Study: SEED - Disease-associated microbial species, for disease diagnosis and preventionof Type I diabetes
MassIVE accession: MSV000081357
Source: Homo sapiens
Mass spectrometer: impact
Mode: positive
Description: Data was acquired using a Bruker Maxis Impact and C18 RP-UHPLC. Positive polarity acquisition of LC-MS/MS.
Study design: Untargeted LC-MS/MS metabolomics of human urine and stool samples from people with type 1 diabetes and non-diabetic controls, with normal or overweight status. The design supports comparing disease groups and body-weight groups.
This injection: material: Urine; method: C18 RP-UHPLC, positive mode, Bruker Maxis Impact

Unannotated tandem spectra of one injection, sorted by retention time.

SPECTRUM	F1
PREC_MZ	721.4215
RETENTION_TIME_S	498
|| mass || Intensity ||
|| 133.0872 || 59 ||
|| 144.0772 || 71 ||
|| 166.0916 || 63 ||
|| 188.1042 || 67 ||
|| 704.6060 || 55 ||
|| 704.8096 || 100 ||
|| 705.0075 || 73 ||
|| 705.2063 || 57 ||
|| 719.4973 || 82 ||
|| 721.4176 || 90 ||
//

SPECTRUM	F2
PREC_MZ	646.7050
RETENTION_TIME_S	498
|| mass || Intensity ||
|| 144.0777 || 30 ||
|| 166.0919 || 24 ||
|| 634.3647 || 27 ||
|| 643.1689 || 69 ||
|| 643.3694 || 100 ||
|| 643.5699 || 70 ||
|| 643.7717 || 52 ||
|| 643.8643 || 24 ||
|| 644.1190 || 25 ||
|| 644.3702 || 27 ||
//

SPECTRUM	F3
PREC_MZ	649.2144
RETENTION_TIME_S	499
|| mass || Intensity ||
|| 133.0855 || 88 ||
|| 144.0784 || 61 ||
|| 166.0917 || 59 ||
|| 177.1138 || 65 ||
|| 634.1665 || 59 ||
|| 634.3671 || 100 ||
|| 634.5660 || 79 ||
|| 635.1994 || 51 ||
|| 635.3630 || 57 ||
|| 635.5355 || 54 ||
//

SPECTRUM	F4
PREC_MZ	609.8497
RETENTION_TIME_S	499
|| mass || Intensity ||
|| 133.0868 || 32 ||
|| 144.0781 || 34 ||
|| 166.0908 || 35 ||
|| 177.1139 || 35 ||
|| 188.1035 || 23 ||
|| 598.6741 || 20 ||
|| 607.7520 || 67 ||
|| 607.9470 || 100 ||
|| 608.1463 || 81 ||
|| 608.3491 || 46 ||
//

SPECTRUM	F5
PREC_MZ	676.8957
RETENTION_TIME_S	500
|| mass || Intensity ||
|| 133.0866 || 88 ||
|| 144.0784 || 86 ||
|| 166.0912 || 66 ||
|| 188.1054 || 57 ||
|| 660.5747 || 50 ||
|| 660.7799 || 100 ||
|| 660.9806 || 76 ||
|| 661.1800 || 72 ||
|| 661.3766 || 51 ||
|| 676.8938 || 85 ||
//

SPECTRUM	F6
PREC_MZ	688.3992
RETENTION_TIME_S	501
|| mass || Intensity ||
|| 89.0609 || 59 ||
|| 133.0865 || 79 ||
|| 144.0782 || 92 ||
|| 166.0921 || 76 ||
|| 678.3944 || 70 ||
|| 678.5915 || 64 ||
|| 686.5675 || 89 ||
|| 686.7316 || 100 ||
|| 686.8951 || 67 ||
|| 688.3981 || 85 ||
//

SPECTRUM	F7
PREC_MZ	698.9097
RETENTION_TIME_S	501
|| mass || Intensity ||
|| 133.0859 || 15 ||
|| 144.0782 || 18 ||
|| 166.0916 || 17 ||
|| 687.1949 || 16 ||
|| 695.8029 || 69 ||
|| 696.0020 || 100 ||
|| 696.2004 || 89 ||
|| 696.4027 || 70 ||
|| 696.6053 || 33 ||
|| 696.8058 || 22 ||
//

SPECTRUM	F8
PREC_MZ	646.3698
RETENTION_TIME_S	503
|| mass || Intensity ||
|| 144.0774 || 23 ||
|| 166.0912 || 23 ||
|| 642.8718 || 27 ||
|| 642.9689 || 55 ||
|| 643.0331 || 21 ||
|| 643.1702 || 96 ||
|| 643.3688 || 100 ||
|| 643.5705 || 59 ||
|| 643.7701 || 33 ||
|| 644.3691 || 21 ||
//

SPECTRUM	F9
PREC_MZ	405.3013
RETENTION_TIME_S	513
|| mass || Intensity ||
|| 129.0191 || 8 ||
|| 321.2181 || 9 ||
|| 322.2140 || 4 ||
|| 337.1094 || 4 ||
|| 339.2240 || 100 ||
|| 340.2253 || 15 ||
|| 357.2347 || 26 ||
|| 405.3021 || 11 ||
//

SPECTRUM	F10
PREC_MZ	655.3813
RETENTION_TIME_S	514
|| mass || Intensity ||
|| 144.0784 || 21 ||
|| 166.0923 || 21 ||
|| 642.5369 || 24 ||
|| 642.7029 || 18 ||
|| 643.1718 || 29 ||
|| 651.7739 || 31 ||
|| 651.9759 || 86 ||
|| 652.1742 || 100 ||
|| 652.3765 || 71 ||
|| 652.5782 || 34 ||
//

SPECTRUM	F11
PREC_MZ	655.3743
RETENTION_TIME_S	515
|| mass || Intensity ||
|| 642.5331 || 27 ||
|| 642.7051 || 25 ||
|| 642.9687 || 21 ||
|| 643.1714 || 36 ||
|| 643.3724 || 22 ||
|| 651.7734 || 30 ||
|| 651.9761 || 94 ||
|| 652.1760 || 100 ||
|| 652.3781 || 77 ||
|| 652.5795 || 40 ||
//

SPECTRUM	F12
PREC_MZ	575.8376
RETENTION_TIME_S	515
|| mass || Intensity ||
|| 89.0589 || 34 ||
|| 133.0879 || 47 ||
|| 144.0782 || 69 ||
|| 166.0914 || 51 ||
|| 177.1139 || 36 ||
|| 188.1059 || 35 ||
|| 563.9199 || 36 ||
|| 572.5233 || 39 ||
|| 572.7286 || 100 ||
|| 572.9327 || 59 ||
//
